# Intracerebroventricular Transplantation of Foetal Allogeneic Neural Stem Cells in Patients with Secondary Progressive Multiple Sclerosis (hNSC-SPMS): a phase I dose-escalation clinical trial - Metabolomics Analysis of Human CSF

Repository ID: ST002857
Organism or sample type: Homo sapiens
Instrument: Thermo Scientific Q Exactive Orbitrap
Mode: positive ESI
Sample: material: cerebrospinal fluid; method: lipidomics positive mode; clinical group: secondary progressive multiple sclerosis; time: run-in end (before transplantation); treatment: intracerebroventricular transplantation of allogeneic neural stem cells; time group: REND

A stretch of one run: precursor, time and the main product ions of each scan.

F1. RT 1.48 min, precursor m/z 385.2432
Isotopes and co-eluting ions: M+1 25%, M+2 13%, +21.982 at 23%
[51.0823:12]
[58.9455:12]
[126.4323:16]
[139.4807:15]
[139.7152:15]
[175.0456:100]
[208.5158:18]
[345.9804:18]

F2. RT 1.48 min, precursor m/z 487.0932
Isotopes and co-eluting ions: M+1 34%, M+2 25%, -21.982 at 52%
[65.9207:54]
[74.8846:57]
[82.0846:55]
[145.8138:63]
[204.1042:60]
[225.1234:57]
[467.8614:65]
[474.4182:62]
[487.0922:100]

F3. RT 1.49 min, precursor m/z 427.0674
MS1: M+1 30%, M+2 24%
[64.2457:71]
[86.1992:84]
[88.4263:83]
[91.3624:82]
[98.6220:88]
[171.8126:84]
[339.9967:100]

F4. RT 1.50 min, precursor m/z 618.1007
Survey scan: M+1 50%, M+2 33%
[189.1476:96]
[256.2269:98]
[322.1212:100]
[415.0419:100]

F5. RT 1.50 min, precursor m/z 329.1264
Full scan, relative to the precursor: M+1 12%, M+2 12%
[104.9927:98]
[136.9286:22]
[186.9994:24]
[227.0218:100]
[229.0011:30]

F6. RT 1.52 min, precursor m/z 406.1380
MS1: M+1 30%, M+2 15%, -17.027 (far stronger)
[55.1728:80]
[59.8480:79]
[69.5962:75]
[106.1538:76]
[110.9414:73]
[115.6214:72]
[131.4828:77]
[135.7389:70]
[148.1883:100]
[284.7874:85]

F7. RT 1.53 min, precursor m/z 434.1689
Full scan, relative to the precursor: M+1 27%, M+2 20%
[58.5482:50]
[58.6891:51]
[60.9309:44]
[62.3935:48]
[70.8554:51]
[91.0581:100]
[92.1612:53]
[141.4276:61]
[225.7759:61]

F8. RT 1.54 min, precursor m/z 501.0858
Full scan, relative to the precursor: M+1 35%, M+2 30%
[100.9258:100]
[127.9102:74]
[151.8437:94]
[267.8063:89]
[291.9130:85]
[336.2330:81]
[467.4363:92]

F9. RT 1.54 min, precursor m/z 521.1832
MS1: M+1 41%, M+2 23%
[59.0613:100]
[67.3852:2]
[70.2774:3]
[382.3463:3]

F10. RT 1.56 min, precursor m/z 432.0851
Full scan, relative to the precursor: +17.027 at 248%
[73.0475:17]
[91.0581:100]
[92.0569:23]
[150.1415:16]
[167.0557:33]
[295.7543:15]
[360.0255:35]
[361.0257:24]
[362.0258:56]
[374.7744:19]

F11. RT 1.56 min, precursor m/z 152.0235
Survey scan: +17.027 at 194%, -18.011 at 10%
[69.9584:78]
[134.1292:100]

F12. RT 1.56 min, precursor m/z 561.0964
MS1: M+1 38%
[58.0623:59]
[81.0317:77]
[113.8841:83]
[371.0469:88]
[497.1579:91]
[501.0774:100]
